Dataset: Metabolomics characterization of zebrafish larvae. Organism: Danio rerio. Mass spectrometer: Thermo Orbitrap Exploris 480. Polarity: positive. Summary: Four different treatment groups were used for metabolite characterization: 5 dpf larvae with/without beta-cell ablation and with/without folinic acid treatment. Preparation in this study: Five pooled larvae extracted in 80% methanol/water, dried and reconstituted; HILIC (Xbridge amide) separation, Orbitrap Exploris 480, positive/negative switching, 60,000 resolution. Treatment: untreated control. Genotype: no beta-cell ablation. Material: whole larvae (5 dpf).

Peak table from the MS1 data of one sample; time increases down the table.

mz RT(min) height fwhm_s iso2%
512.051 7.45 2.2e5 5 -
275.935 7.45 2.2e5 5 -
329.014 7.45 2.2e5 4 -
240.012 7.45 2.2e5 5 -
146.064 7.45 2.1e5 7 -
360.207 7.45 1.8e5 4 -
689.157 7.45 1.7e5 4 -
516.095 7.45 1.7e5 3 -
76.908 7.45 1.6e5 4 -
73.791 7.45 1.5e5 3 -
221.017 7.45 1.5e5 5 -
319.154 7.45 1.4e5 4 -
373.912 7.45 1.3e5 3 -
174.112 7.45 1.3e5 5 -
177.958 7.45 1.3e5 4 -
109.028 7.45 1.2e5 5 -
303.048 7.45 1.2e5 3 -
129.066 7.45 1.2e5 3 -
459.050 7.45 1.2e5 5 -
539.045 7.45 1.1e5 5 -
187.071 7.45 1.0e5 5 -
176.128 7.46 7.6e5 5 -
203.007 7.46 6.6e5 5 16
320.157 7.46 5.7e5 3 -
221.037 7.46 5.4e5 4 -
262.104 7.46 4.6e5 4 -
218.984 7.46 4.5e5 6 -
161.038 7.46 3.8e5 3 -
131.069 7.46 3.8e5 7 -
249.047 7.46 3.8e5 6 -
489.115 7.46 3.7e5 4 -
231.098 7.46 3.6e5 4 -
189.123 7.46 3.5e5 3 -
267.057 7.46 3.4e5 5 -
207.005 7.46 3.2e5 5 -
287.064 7.46 3.0e5 5 -
123.055 7.46 2.9e5 5 -
241.119 7.46 2.7e5 3 -
94.045 7.46 2.5e5 11 -
158.129 7.46 2.4e5 9 -
617.023 7.46 2.4e5 3 -
112.023 7.46 2.4e5 3 -
274.125 7.46 2.2e5 3 -
126.022 7.46 2.1e5 5 -
213.025 7.46 1.9e5 6 -
263.028 7.46 1.9e5 6 -
199.144 7.46 1.8e5 3 -
425.177 7.46 1.8e5 6 -
344.085 7.46 1.8e5 4 -
106.086 7.46 1.7e5 3 -
346.586 7.46 1.6e5 4 -
378.151 7.46 1.6e5 6 -
563.923 7.46 1.5e5 5 -
92.016 7.46 1.5e5 4 -
285.119 7.46 1.4e5 7 -
224.128 7.46 1.2e5 5 -
642.969 7.46 1.2e5 4 -
258.120 7.46 1.1e5 4 -
643.928 7.46 9.9e4 5 -
237.979 7.46 9.8e4 5 -
213.123 7.46 9.5e4 4 -
316.961 7.46 9.2e4 5 -
102.034 7.46 9.0e4 11 -
223.999 7.46 8.1e4 3 -
222.001 7.47 5.8e5 5 -
231.036 7.47 5.8e5 5 -
284.084 7.47 4.5e5 5 -
142.035 7.47 4.4e5 13 -
316.150 7.47 4.2e5 4 -
522.019 7.47 4.1e5 6 -
252.144 7.47 3.9e5 5 -
166.051 7.47 3.4e5 10 -
124.024 7.47 3.0e5 13 -
193.082 7.47 2.9e5 3 -
246.108 7.47 2.8e5 5 -
205.131 7.47 2.8e5 7 -
82.537 7.47 2.3e5 9 -
127.039 7.47 2.2e5 4 -
589.010 7.47 2.2e5 5 -
544.991 7.47 2.1e5 5 -
525.029 7.47 1.9e5 6 -
768.033 7.47 1.7e5 4 -
586.976 7.47 1.7e5 5 -
564.921 7.47 1.6e5 5 -
332.562 7.47 1.4e5 3 -
413.124 7.47 1.3e5 5 -
546.998 7.47 1.2e5 5 -
133.059 7.47 1.1e5 3 -
314.171 7.47 1.1e5 5 -
370.057 7.47 1.0e5 3 -
132.066 7.48 7.6e5 7 -
218.059 7.48 6.9e5 4 -
164.093 7.48 3.2e5 5 -
332.193 7.48 1.8e5 3 -
190.119 7.48 1.7e5 5 -
152.049 7.48 1.4e5 4 -
221.077 7.48 1.4e5 4 -
201.033 7.48 1.4e5 4 -
313.596 7.48 1.2e5 3 -
586.018 7.48 1.1e5 5 -
255.145 7.48 8.5e4 3 -
160.097 7.48 8.0e4 6 -
447.068 7.50 4.2e5 4 -
167.048 7.50 4.1e5 13 -
199.999 7.50 2.0e5 13 -
71.024 7.50 1.8e5 3 -
354.092 7.50 1.6e5 3 -
653.225 7.50 1.4e5 5 -
545.957 7.50 1.4e5 5 -
196.004 7.50 1.2e5 7 -
334.150 7.50 8.8e4 5 -
246.091 7.51 6.2e5 10 -
641.205 7.51 5.9e5 4 -
625.181 7.51 4.3e5 4 -
307.083 7.51 4.3e5 5 -
214.099 7.51 4.1e5 7 -
271.104 7.51 4.0e5 5 -
640.204 7.51 3.3e5 4 -
636.200 7.51 2.0e5 4 -
602.170 7.51 1.6e5 3 -
350.085 7.51 1.5e5 5 -
635.133 7.51 1.2e5 3 -
597.051 7.51 1.2e5 6 -
480.018 7.51 1.0e5 5 -
251.028 7.51 9.3e4 5 -
356.105 7.51 9.2e4 3 -
341.004 7.51 8.5e4 3 -
360.112 7.51 8.0e4 3 -
249.156 7.52 2.3e5 7 -
482.150 7.52 1.5e5 4 -
601.058 7.52 1.3e5 4 -
93.059 7.53 5.0e5 6 -
183.061 7.53 4.4e5 14 -
335.095 7.53 3.3e5 5 -
547.972 7.53 3.2e5 5 -
578.031 7.53 3.0e5 4 -
888.685 7.53 2.3e5 5 -
886.915 7.53 2.3e5 3 -
506.944 7.53 2.1e5 6 -
891.143 7.53 1.6e5 3 -
744.229 7.53 1.2e5 3 -
604.922 7.53 1.1e5 4 -
890.991 7.53 1.1e5 5 -
167.100 7.53 1.0e5 5 -
884.990 7.53 1.0e5 5 -
98.667 7.53 9.5e4 5 -
98.684 7.53 9.2e4 5 -
98.701 7.53 8.0e4 5 -
185.059 7.53 7.9e4 8 -
890.068 7.53 7.9e4 7 -
495.999 7.54 5.1e5 5 -
367.150 7.54 3.9e5 6 -
639.073 7.54 3.4e5 5 -
214.067 7.54 2.8e5 4 -
574.024 7.54 2.2e5 4 -
352.121 7.54 1.7e5 5 -
883.531 7.54 1.1e5 6 -
524.956 7.54 1.1e5 5 -
321.134 7.54 1.0e5 4 -
93.065 7.54 9.3e4 5 -
168.109 7.54 9.1e4 4 -
319.125 7.54 8.3e4 5 -
168.103 7.55 6.0e5 5 -
513.027 7.55 4.1e5 7 -
170.033 7.55 3.8e5 5 -
154.059 7.55 3.7e5 5 -
323.075 7.55 2.2e5 12 -
163.110 7.55 1.9e5 6 -
886.991 7.55 1.9e5 6 -
230.045 7.55 1.7e5 5 -
191.066 7.55 1.5e5 5 -
889.914 7.55 1.3e5 5 -
358.114 7.55 1.3e5 3 -
349.136 7.55 1.3e5 5 -
886.840 7.55 1.2e5 6 -
494.996 7.55 1.2e5 5 -
306.177 7.55 1.1e5 4 -
886.760 7.55 1.0e5 7 -
616.045 7.55 1.0e5 3 -
884.684 7.55 9.6e4 5 -
98.975 7.55 9.6e4 9 -
136.048 7.55 8.4e4 5 -
343.113 7.55 8.2e4 4 -
888.456 7.56 7.2e5 5 -
888.610 7.56 4.2e5 3 -
158.012 7.56 3.1e5 13 -
891.067 7.56 1.7e5 5 -
505.004 7.56 1.6e5 7 -
199.039 7.56 1.3e5 11 -
98.675 7.56 9.8e4 6 -
523.973 7.56 9.2e4 7 -
885.913 7.56 8.7e4 4 -
887.762 7.57 5.4e5 6 -
888.532 7.57 5.0e5 5 -
505.961 7.57 1.7e5 5 -
376.183 7.57 1.1e5 4 -
197.090 7.57 9.8e4 5 -
891.219 7.57 8.3e4 6 -
112.076 7.57 8.3e4 6 -
496.015 7.59 5.1e5 4 -
